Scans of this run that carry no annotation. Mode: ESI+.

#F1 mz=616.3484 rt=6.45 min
130.066:12 136.074:16 184.111:47 198.127:100 199.141:21 210.126:28 227.152:11 238.122:13 338.194:13 390.216:17

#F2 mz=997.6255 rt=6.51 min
104.105:5 184.074:4 430.684:5 520.339:100 521.342:27 522.351:5 523.266:6 542.323:21 543.326:7 546.319:5

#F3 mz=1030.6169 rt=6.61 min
184.100:16 282.981:14 394.207:16 395.219:22 507.295:100 508.294:48 519.323:18 529.276:70 530.277:17 530.320:14

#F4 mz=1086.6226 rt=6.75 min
319.218:12 358.770:13 443.257:12 518.321:100 519.325:38 519.433:12 520.324:13 638.329:12 710.423:13 791.290:13

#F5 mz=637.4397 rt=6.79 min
124.113:6 165.128:6 227.155:11 237.245:7 328.353:7 341.206:100 342.209:18 343.214:8 344.311:8 345.225:8

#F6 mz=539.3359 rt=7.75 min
85.098:16 104.109:40 123.117:42 184.070:46 283.263:34 340.322:100 341.325:23 366.333:27 367.315:48 368.343:16

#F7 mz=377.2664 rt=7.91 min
105.069:51 169.075:56 171.042:53 179.080:57 182.086:100 185.091:54 194.100:82 195.089:88 209.103:57 230.934:52

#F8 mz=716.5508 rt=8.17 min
86.096:19 133.085:23 184.072:100 185.072:22 239.138:16 340.113:17 400.043:17 418.269:18 577.519:73 578.515:17

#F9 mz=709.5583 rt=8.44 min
301.134:8 317.332:7 327.796:7 353.266:97 354.271:26 379.282:100 380.287:15 380.332:8 487.269:9 523.388:8

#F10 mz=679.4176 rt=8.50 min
93.078:15 184.075:30 215.125:13 233.172:12 273.195:12 274.755:11 324.186:22 384.259:11 434.192:20 679.418:100

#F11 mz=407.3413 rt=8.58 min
89.060:4 95.085:3 182.085:4 184.074:12 196.099:5 264.269:4 265.271:4 306.132:3 317.140:3 407.342:100

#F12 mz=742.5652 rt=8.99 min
96.088:17 146.981:20 184.071:100 265.259:17 441.351:19 603.531:72 604.536:23 605.549:55 684.474:19 740.524:18

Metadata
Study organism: Homo sapiens
MS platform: maXis
Preparation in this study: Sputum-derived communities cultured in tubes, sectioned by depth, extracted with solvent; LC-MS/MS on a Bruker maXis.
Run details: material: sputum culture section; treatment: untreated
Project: 3D WinCF Tubes
Keywords: cystic fibrosis
Repository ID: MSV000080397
